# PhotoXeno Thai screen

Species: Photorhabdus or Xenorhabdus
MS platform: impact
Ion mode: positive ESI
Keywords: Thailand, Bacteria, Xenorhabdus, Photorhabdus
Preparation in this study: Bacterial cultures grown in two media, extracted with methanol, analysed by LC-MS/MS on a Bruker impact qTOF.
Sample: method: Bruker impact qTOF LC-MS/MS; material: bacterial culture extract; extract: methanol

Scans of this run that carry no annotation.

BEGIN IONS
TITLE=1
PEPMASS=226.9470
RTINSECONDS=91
95.128 6
108.986 11
124.108 10
139.063 15
140.892 5
144.138 11
146.088 9
158.964 100
187.118 23
188.124 10
201.778 7
END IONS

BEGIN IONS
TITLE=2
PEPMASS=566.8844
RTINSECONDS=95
110.071 43
129.101 42
158.964 54
226.951 100
227.026 40
273.081 68
283.104 95
284.109 42
298.116 38
303.099 73
330.141 43
331.162 53
468.207 53
488.210 68
END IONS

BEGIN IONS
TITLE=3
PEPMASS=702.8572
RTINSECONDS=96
244.129 47
251.101 18
273.081 14
330.139 16
441.298 23
444.245 14
458.198 11
466.227 16
471.193 13
472.216 16
477.194 27
488.209 41
573.271 17
701.332 100
END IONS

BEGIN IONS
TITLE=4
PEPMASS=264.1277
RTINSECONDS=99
98.059 15
107.048 100
108.051 9
110.070 13
113.071 15
119.049 9
120.080 7
129.101 11
136.075 46
137.077 9
147.043 6
154.073 23
155.081 21
261.126 6
END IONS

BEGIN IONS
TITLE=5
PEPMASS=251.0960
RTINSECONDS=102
98.058 11
103.055 8
104.053 13
110.070 100
120.080 36
121.082 12
125.069 10
129.102 12
130.065 22
130.085 10
152.031 22
156.078 17
164.081 9
175.032 10
END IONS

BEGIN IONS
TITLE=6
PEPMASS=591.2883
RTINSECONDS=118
110.070 9
150.058 4
185.092 6
187.108 4
223.155 7
235.094 4
251.148 6
332.145 29
376.188 4
424.717 8
425.723 3
474.251 4
517.764 3
591.294 100
END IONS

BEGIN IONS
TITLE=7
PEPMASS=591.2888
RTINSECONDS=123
110.070 7
150.058 5
185.092 3
215.140 3
223.155 6
235.092 4
251.151 4
332.145 24
424.716 6
425.219 3
425.721 3
474.250 4
474.753 3
591.294 100
END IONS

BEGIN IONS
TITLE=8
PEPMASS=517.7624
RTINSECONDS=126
107.048 5
129.102 2
136.075 16
155.081 7
233.128 4
261.123 100
262.126 10
END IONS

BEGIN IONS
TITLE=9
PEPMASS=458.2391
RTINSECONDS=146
110.071 7
116.070 7
129.101 14
167.082 7
169.133 7
195.077 5
197.128 12
203.102 12
215.139 100
216.142 13
217.118 8
245.113 9
261.123 12
360.688 10
END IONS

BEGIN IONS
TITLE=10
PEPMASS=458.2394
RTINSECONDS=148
116.070 4
129.102 3
169.134 4
203.103 14
215.139 100
216.142 12
217.118 5
241.083 3
245.114 7
261.124 4
360.687 20
361.188 7
455.212 5
458.246 9
END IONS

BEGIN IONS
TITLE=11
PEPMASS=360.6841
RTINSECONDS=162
102.054 4
110.070 100
111.073 4
116.070 66
129.102 57
130.105 6
156.077 6
166.061 4
176.119 11
181.061 5
226.118 5
235.119 4
244.128 4
289.159 7
END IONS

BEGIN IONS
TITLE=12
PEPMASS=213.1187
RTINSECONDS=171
98.059 11
114.092 5
115.053 4
127.053 5
128.048 5
130.064 10
132.100 5
138.126 5
143.073 10
144.080 100
145.084 6
155.061 5
183.147 7
211.144 5
END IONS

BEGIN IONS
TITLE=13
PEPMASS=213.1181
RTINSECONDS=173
98.059 10
107.047 6
110.071 6
114.091 10
117.069 8
130.064 9
132.102 5
138.129 8
143.073 10
144.080 100
145.083 7
153.063 5
154.072 9
211.146 9
END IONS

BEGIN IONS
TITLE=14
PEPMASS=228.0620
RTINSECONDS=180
98.059 3
116.069 5
125.070 100
126.073 8
129.103 4
130.064 4
143.073 6
153.065 3
153.102 20
153.995 3
158.027 3
158.096 7
181.097 46
212.038 6
END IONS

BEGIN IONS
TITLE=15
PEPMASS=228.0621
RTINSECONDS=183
98.058 5
104.051 4
116.070 5
125.070 100
126.074 8
129.102 4
143.073 7
153.064 4
153.102 25
158.027 4
158.096 13
181.097 51
182.101 6
212.040 9
END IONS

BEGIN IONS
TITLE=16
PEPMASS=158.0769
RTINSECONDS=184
96.048 18
106.990 24
112.074 100
113.970 11
115.055 13
115.937 13
115.961 14
116.048 17
116.973 11
117.056 15
118.065 21
143.071 25
144.077 14
158.081 12
END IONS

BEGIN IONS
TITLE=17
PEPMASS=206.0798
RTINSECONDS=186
102.054 17
104.052 100
104.999 3
105.055 6
106.048 3
112.075 56
113.078 5
133.031 46
134.033 3
150.058 16
155.058 3
158.081 26
190.077 4
204.093 4
END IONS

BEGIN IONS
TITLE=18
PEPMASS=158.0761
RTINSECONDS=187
100.942 8
106.993 9
112.075 100
115.053 21
116.060 13
116.976 22
117.057 10
117.069 13
118.067 11
128.060 10
129.069 9
130.063 35
136.101 9
143.071 15
END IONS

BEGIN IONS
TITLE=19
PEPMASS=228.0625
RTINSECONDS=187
97.075 3
98.058 4
108.044 4
116.068 3
125.070 100
126.074 6
130.062 4
143.072 4
153.066 3
153.102 23
158.028 4
158.097 9
181.097 41
212.038 7
END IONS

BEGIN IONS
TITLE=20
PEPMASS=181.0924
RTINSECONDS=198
98.058 18
103.052 8
108.079 9
110.059 9
112.112 35
113.035 16
114.091 9
118.070 7
120.082 16
121.088 7
125.070 100
128.057 16
135.091 29
153.101 8
END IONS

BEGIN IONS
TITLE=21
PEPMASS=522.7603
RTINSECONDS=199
129.102 8
148.060 15
157.097 8
185.091 10
217.117 11
235.092 15
242.151 16
314.171 67
315.174 10
332.145 63
333.148 9
356.187 8
472.240 9
522.764 100
END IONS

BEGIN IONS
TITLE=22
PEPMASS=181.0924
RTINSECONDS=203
96.078 4
98.059 7
109.076 3
112.112 5
114.055 3
114.090 4
115.054 4
120.079 3
122.083 6
125.070 100
128.056 3
135.091 17
136.098 6
153.102 10
END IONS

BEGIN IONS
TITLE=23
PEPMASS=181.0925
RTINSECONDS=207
97.967 4
98.058 14
112.112 12
113.032 7
114.089 4
115.052 5
120.080 5
121.076 8
122.084 18
125.070 100
126.075 4
135.092 20
136.098 7
153.101 11
END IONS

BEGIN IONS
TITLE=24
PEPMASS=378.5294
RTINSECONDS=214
102.054 23
129.102 26
155.082 23
167.082 43
185.092 23
196.060 32
215.139 32
217.135 27
229.154 67
244.166 100
259.075 38
286.176 33
341.681 41
373.681 22
END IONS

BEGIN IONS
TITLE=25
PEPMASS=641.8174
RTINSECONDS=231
212.102 40
217.118 90
229.118 47
230.114 41
244.129 63
245.113 31
300.156 27
314.171 100
327.166 76
521.278 98
521.781 39
523.756 40
524.256 30
641.820 97
END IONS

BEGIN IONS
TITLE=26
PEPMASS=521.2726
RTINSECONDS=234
110.070 3
183.149 4
201.123 2
211.144 7
217.118 20
229.118 3
244.129 32
245.115 2
245.130 2
308.197 3
314.171 100
315.174 13
521.277 5
END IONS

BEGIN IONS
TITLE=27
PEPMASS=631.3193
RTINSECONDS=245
129.101 9
147.076 17
217.119 9
229.155 9
240.134 6
244.129 100
245.132 13
255.109 6
272.135 8
369.192 5
391.198 9
411.260 6
627.370 9
631.323 82
END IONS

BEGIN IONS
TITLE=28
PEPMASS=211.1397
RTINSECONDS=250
98.059 81
99.062 5
112.026 9
113.070 6
114.091 25
126.078 6
127.086 7
137.071 6
138.127 48
153.066 17
154.073 100
155.077 9
155.154 17
183.149 32
END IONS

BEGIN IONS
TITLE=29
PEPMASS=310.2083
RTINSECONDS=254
101.106 8
104.052 98
105.055 5
120.080 58
121.083 5
129.102 38
130.086 42
147.112 59
217.134 37
226.155 14
244.166 100
245.129 11
245.168 12
300.171 8
END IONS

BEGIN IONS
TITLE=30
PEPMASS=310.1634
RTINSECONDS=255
101.106 4
104.052 84
105.055 4
120.080 13
129.102 17
130.086 12
147.112 27
217.134 24
226.155 11
244.166 100
245.129 11
245.149 8
245.168 11
286.165 5
END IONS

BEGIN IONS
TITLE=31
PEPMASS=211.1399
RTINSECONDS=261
95.072 6
98.059 100
99.062 7
110.059 11
114.090 97
115.094 7
127.085 14
138.127 69
139.131 7
153.066 9
154.073 49
155.154 9
166.122 10
183.149 31
END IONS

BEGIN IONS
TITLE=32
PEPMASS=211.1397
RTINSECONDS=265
98.059 100
99.062 7
110.059 7
114.091 61
115.094 4
127.086 9
138.127 45
139.130 5
153.066 5
154.073 32
155.154 10
166.123 4
183.149 26
194.117 5
END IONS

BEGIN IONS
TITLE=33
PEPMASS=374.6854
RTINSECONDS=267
102.054 11
104.052 12
129.102 11
147.112 21
167.082 77
185.092 37
215.085 9
217.134 22
226.155 9
233.095 32
244.166 100
245.129 9
245.149 11
245.168 11
END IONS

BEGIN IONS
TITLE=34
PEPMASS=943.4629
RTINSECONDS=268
155.081 19
186.123 13
284.124 100
369.213 28
397.208 70
398.211 15
496.277 31
497.236 12
610.321 17
625.319 18
709.386 14
730.360 95
731.363 32
943.464 48
END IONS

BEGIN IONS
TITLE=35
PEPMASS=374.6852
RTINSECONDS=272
102.054 10
104.052 12
129.102 12
147.113 19
167.082 79
185.092 37
215.085 10
217.134 21
226.155 10
233.095 32
244.166 100
245.129 10
245.149 13
245.168 12
END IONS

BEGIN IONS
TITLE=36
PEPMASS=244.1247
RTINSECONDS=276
98.059 15
103.053 20
105.069 5
112.026 6
120.080 87
121.083 10
125.070 6
137.070 4
148.075 4
153.065 18
154.073 100
155.076 8
172.112 16
217.133 5
END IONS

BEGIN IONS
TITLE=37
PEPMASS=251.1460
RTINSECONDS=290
98.059 15
99.062 18
100.065 22
103.052 17
105.059 20
110.070 96
120.080 100
121.084 27
130.123 26
143.063 17
154.071 21
155.075 24
156.080 19
247.138 16
END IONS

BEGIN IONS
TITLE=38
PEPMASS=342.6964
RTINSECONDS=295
110.071 20
116.070 100
117.073 6
166.061 9
167.093 7
183.149 8
195.088 10
213.087 8
215.139 9
229.155 7
239.114 34
243.134 26
253.093 6
261.135 9
END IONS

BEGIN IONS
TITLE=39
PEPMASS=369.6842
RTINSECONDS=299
116.069 50
120.080 47
147.075 31
155.081 41
159.113 54
183.149 47
187.107 23
201.123 56
212.103 47
213.088 34
229.155 29
230.114 100
244.129 59
337.224 25
END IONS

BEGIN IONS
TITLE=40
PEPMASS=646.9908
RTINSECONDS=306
120.080 25
323.172 32
326.206 29
331.160 36
343.196 25
419.720 30
428.214 100
429.216 25
611.648 29
611.982 22
616.831 27
644.338 34
645.343 25
646.995 83
END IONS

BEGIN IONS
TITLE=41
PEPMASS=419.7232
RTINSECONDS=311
133.060 6
155.081 14
183.149 11
213.087 11
217.134 13
230.114 100
231.117 9
245.129 10
252.135 8
337.223 24
338.226 5
365.218 21
366.222 4
399.203 8
END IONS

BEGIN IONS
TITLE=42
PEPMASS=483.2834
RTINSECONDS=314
169.133 2
183.149 9
211.144 12
215.139 100
216.142 9
308.197 4
316.186 6
367.216 3
376.221 3
417.740 5
418.242 3
474.282 7
474.782 4
483.287 3
END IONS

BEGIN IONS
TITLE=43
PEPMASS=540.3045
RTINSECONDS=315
155.118 4
183.113 5
200.139 61
201.143 5
215.139 100
216.142 10
228.134 25
308.197 6
316.187 8
409.243 3
417.740 12
418.241 5
426.745 6
537.303 4
END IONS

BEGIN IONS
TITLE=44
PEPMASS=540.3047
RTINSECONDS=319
155.118 3
183.113 4
200.140 51
201.143 6
215.139 100
216.142 11
228.134 23
308.197 6
316.187 9
417.740 12
418.241 6
426.745 8
427.249 4
537.303 4
END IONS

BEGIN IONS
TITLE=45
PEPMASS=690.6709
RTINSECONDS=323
120.080 19
212.140 12
269.106 11
323.172 27
331.162 33
360.190 15
428.214 91
429.217 22
485.240 26
485.743 13
655.328 14
655.662 13
682.351 17
690.677 100
END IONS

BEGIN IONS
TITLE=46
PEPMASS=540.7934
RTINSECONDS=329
200.139 12
201.123 32
211.144 12
215.139 100
216.142 11
229.118 13
229.155 15
308.197 9
316.187 10
326.206 9
417.741 14
418.238 10
426.745 12
427.253 17
END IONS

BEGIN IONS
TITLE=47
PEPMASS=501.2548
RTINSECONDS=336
116.070 5
133.060 4
136.075 3
155.081 3
173.128 2
183.150 4
213.087 9
215.139 3
229.155 11
230.114 100
231.117 8
261.123 3
337.224 7
365.219 6
END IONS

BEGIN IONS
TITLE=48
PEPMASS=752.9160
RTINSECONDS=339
215.139 100
216.142 10
226.119 9
229.154 7
230.114 7
316.188 15
340.162 15
344.183 7
453.245 19
540.278 7
635.351 11
638.351 14
653.361 59
654.364 19
END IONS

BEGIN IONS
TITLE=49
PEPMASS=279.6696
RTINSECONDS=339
115.053 3
191.085 6
192.094 25
193.098 4
203.086 10
204.092 5
205.101 19
206.104 3
220.089 100
221.092 13
231.082 3
235.113 13
236.115 3
263.108 3
END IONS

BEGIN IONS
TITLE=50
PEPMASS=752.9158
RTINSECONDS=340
215.139 100
216.142 11
226.119 9
229.156 6
230.114 7
316.187 14
340.162 14
453.245 16
635.352 10
636.340 5
638.350 10
653.361 59
654.362 20
655.366 6
END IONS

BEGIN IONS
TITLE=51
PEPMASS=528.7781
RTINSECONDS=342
116.070 4
120.080 4
127.086 6
132.102 2
155.081 21
186.123 3
219.135 3
229.154 100
230.158 10
244.129 3
274.154 2
302.149 10
376.223 6
399.202 2
END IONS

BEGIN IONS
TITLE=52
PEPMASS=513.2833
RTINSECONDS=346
101.070 3
120.080 3
171.149 25
199.144 18
227.103 4
245.113 100
246.116 11
292.166 3
342.181 6
405.708 3
414.219 19
414.720 8
455.265 9
472.292 4
END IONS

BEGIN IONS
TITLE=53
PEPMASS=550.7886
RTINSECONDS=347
116.070 8
136.075 9
183.149 4
213.087 6
217.133 4
230.114 100
231.117 9
235.144 11
245.129 5
263.139 9
337.223 10
360.192 3
365.218 12
419.728 5
END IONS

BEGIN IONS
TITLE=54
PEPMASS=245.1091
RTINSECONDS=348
98.060 18
103.054 15
110.063 14
111.042 13
112.089 11
120.080 100
122.083 15
126.081 12
130.049 20
146.063 12
147.105 12
154.074 44
184.072 20
212.112 13
END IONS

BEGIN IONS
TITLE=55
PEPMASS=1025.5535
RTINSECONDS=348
245.115 16
342.181 22
455.266 25
472.292 10
473.278 11
572.345 21
583.324 53
584.327 21
781.458 37
782.462 17
827.426 100
828.427 42
829.429 11
1025.557 57
END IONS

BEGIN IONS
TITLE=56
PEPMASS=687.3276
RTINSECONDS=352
212.103 13
217.082 14
229.155 100
230.159 11
244.129 4
288.119 10
343.197 4
440.250 33
441.253 8
534.219 5
535.265 4
678.821 6
685.365 7
687.332 10
END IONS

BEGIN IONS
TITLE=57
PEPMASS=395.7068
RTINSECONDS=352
120.080 38
127.086 10
136.075 84
155.081 36
217.134 37
229.155 100
230.158 11
233.128 30
245.128 39
261.123 46
290.150 11
302.149 15
318.144 18
383.229 15
END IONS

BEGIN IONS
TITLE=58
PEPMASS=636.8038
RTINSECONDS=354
116.070 9
169.133 15
197.129 26
211.146 7
213.159 15
215.139 15
229.155 100
230.114 16
230.158 10
244.130 15
310.212 29
409.282 29
425.276 28
426.277 8
END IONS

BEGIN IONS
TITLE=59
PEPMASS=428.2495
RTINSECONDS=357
116.070 23
120.080 44
197.128 31
199.108 25
229.154 33
263.139 100
296.197 25
297.187 62
297.689 19
298.177 48
326.210 16
360.192 60
397.245 60
398.247 17
END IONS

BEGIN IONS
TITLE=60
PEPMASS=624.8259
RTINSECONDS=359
116.070 100
117.073 8
183.149 9
189.088 12
215.139 12
217.081 29
229.155 24
230.113 11
244.130 16
245.114 15
316.152 13
326.207 9
567.297 10
624.828 46
END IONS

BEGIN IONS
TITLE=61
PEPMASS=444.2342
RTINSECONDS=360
110.070 5
116.070 100
120.080 14
136.075 17
155.081 19
183.150 12
211.144 6
217.133 11
229.153 10
233.128 11
244.131 7
245.128 6
261.125 5
441.296 6
END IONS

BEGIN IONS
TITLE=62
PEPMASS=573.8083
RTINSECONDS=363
116.070 100
169.134 6
187.108 35
197.128 12
198.088 26
215.103 12
215.139 20
217.133 9
229.155 89
230.158 10
317.161 15
345.156 13
473.276 19
573.813 8
END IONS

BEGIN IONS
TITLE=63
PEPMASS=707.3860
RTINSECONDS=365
116.070 18
186.124 27
214.120 15
229.155 100
230.158 11
244.128 13
329.117 9
360.195 9
460.157 12
600.836 27
601.337 19
640.302 13
688.303 12
707.389 19
END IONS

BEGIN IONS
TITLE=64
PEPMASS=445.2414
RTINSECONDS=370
116.070 23
136.076 100
155.081 23
217.134 27
229.155 95
230.157 13
235.144 92
244.129 10
245.128 32
263.139 33
286.177 24
314.179 16
383.229 58
399.204 28
END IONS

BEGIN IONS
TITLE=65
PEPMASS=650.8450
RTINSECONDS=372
116.070 17
173.129 6
201.123 15
213.087 6
229.155 14
230.114 100
231.117 11
244.129 24
300.192 20
337.223 6
365.218 9
463.256 7
594.324 7
650.849 6
END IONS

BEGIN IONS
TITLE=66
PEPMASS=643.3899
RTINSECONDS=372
116.070 30
155.081 18
183.149 22
211.144 32
215.138 15
217.133 14
229.155 99
230.115 16
244.129 100
245.130 17
326.207 37
342.238 55
387.238 16
643.382 54
END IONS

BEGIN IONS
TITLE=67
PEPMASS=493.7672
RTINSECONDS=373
116.070 100
120.080 9
136.075 40
155.081 24
183.150 16
185.128 11
217.133 14
229.155 19
235.144 15
245.130 14
263.140 9
337.222 11
365.219 12
399.203 14
END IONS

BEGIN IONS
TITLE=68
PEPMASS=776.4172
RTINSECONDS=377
201.123 6
230.114 11
245.113 100
246.117 10
331.162 10
473.276 70
474.278 28
475.282 6
583.323 16
584.329 6
725.417 21
726.420 9
772.458 15
773.460 10
END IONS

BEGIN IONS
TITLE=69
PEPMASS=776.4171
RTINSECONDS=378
230.113 12
245.113 100
246.116 13
296.197 5
331.162 10
395.265 6
473.276 40
474.279 14
583.324 11
626.351 7
725.417 28
726.420 12
772.455 8
773.459 5
END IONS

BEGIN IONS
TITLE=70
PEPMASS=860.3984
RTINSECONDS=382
199.108 7
209.092 10
227.103 8
229.155 100
230.158 11
244.128 9
360.195 17
439.184 7
457.192 11
483.208 13
501.219 9
586.289 7
614.247 7
632.260 11
END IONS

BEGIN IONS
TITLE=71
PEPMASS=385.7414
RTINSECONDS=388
98.059 12
120.080 100
126.054 11
132.102 21
167.118 9
169.134 13
171.149 50
184.139 19
195.113 10
197.129 16
199.144 54
217.133 9
296.197 9
298.212 12
END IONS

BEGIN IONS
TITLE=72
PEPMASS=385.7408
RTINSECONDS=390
120.080 100
121.083 9
132.101 68
171.149 31
184.139 34
195.114 9
197.128 13
198.136 13
199.144 46
279.171 10
296.197 11
298.212 19
314.186 10
342.181 30
END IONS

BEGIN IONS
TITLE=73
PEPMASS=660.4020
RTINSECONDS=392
110.071 24
116.070 14
183.150 21
194.129 31
211.144 36
222.124 100
223.127 13
229.155 20
244.130 19
245.113 20
326.207 19
335.208 50
439.292 14
660.406 18
END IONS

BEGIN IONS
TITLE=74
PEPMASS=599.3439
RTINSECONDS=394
119.081 7
120.080 8
132.101 8
197.129 10
229.155 11
230.114 21
279.171 6
296.197 13
331.161 13
342.181 7
376.223 13
411.741 10
473.276 100
474.280 25
END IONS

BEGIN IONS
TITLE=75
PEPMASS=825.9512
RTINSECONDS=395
227.102 16
230.113 27
244.130 30
296.197 11
331.162 13
344.182 100
345.186 17
360.192 11
473.276 20
583.325 20
626.352 10
707.405 13
725.418 52
726.419 25
END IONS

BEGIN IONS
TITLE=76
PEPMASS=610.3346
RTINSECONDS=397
116.070 10
119.081 8
132.101 8
229.154 13
230.114 31
244.130 8
331.163 8
344.183 13
376.225 8
473.276 100
495.254 6
572.344 6
601.834 7
610.338 36
END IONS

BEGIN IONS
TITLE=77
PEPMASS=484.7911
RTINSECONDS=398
120.080 49
132.101 88
169.134 32
171.113 24
197.128 45
199.108 50
217.134 21
296.197 37
297.188 93
297.689 31
298.177 100
342.181 21
397.244 93
473.275 21
END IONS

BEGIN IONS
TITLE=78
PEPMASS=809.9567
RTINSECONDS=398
200.140 5
215.139 3
229.154 5
230.114 6
244.128 4
245.113 5
263.139 14
326.207 5
344.180 3
360.192 100
361.195 25
362.196 3
459.260 4
473.277 3
END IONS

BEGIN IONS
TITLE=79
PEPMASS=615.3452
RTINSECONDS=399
116.069 12
120.081 10
126.054 10
217.136 11
229.154 11
230.114 8
244.128 8
245.128 14
263.139 8
279.171 10
360.194 14
376.223 20
473.276 100
474.279 27
END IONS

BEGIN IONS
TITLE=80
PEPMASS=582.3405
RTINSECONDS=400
116.069 27
127.086 13
130.049 13
147.076 28
155.081 21
169.133 17
183.150 30
211.144 42
215.141 17
229.155 31
231.125 15
244.129 100
245.131 23
326.210 22
END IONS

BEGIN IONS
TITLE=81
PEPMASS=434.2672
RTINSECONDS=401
120.080 33
132.101 71
169.134 21
197.128 45
247.164 39
279.170 18
295.189 100
295.690 40
296.196 69
342.182 20
367.272 13
393.249 15
395.265 99
396.268 30
END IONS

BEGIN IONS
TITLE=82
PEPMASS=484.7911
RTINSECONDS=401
120.080 12
132.101 85
199.108 10
279.170 18
297.187 100
297.688 35
298.178 20
342.181 14
345.713 77
346.214 39
397.246 30
419.247 13
473.275 21
484.795 11
END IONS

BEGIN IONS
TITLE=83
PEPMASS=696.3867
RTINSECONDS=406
200.139 25
228.135 19
245.114 100
246.116 11
342.182 6
414.219 9
467.274 6
516.808 6
580.837 9
583.324 21
584.327 6
630.372 11
630.874 6
696.394 7
END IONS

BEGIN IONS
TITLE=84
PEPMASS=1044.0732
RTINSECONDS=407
245.113 100
246.116 10
342.181 2
355.162 3
356.146 2
373.172 8
455.265 4
583.324 14
584.327 5
827.425 25
828.428 9
829.433 3
1044.079 3
END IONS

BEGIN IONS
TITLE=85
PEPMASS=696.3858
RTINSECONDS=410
200.139 26
228.134 20
245.113 100
246.116 11
342.182 7
414.220 9
467.274 7
516.810 7
580.836 8
583.324 18
584.327 8
630.372 11
630.875 8
696.392 7
END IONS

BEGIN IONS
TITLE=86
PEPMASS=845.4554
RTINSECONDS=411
230.114 4
245.113 100
246.117 11
373.173 4
453.247 5
583.322 6
622.344 5
622.842 4
638.348 5
653.363 13
654.364 4
779.416 4
843.397 31
845.458 6
END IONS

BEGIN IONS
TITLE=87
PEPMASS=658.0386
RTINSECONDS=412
229.156 10
245.113 100
246.117 11
326.208 12
414.219 11
455.268 9
523.818 19
524.319 8
573.352 18
573.852 8
583.322 18
584.330 11
654.295 16
658.045 8
END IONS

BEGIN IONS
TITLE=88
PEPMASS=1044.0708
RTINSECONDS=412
101.069 4
120.080 4
148.060 4
245.113 100
246.117 15
342.183 7
355.162 5
373.173 6
455.266 5
472.292 4
583.325 18
584.328 7
827.426 17
828.427 8
END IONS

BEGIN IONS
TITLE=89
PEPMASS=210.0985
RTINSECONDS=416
98.059 12
114.090 7
115.053 24
117.056 24
130.067 6
142.065 22
143.062 9
154.073 9
156.079 6
168.070 9
169.077 10
182.084 6
183.091 14
210.102 100
END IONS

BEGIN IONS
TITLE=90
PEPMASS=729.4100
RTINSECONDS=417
200.139 51
227.103 20
228.134 37
344.182 100
345.186 16
463.753 23
464.256 12
467.274 13
580.839 19
581.339 14
583.323 28
630.372 35
630.874 18
729.416 13
END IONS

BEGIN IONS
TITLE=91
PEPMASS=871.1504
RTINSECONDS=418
227.103 14
342.183 5
344.182 100
345.186 15
453.246 8
455.265 6
583.324 22
584.328 9
635.351 5
638.350 6
653.361 29
654.362 9
843.483 5
871.155 8
END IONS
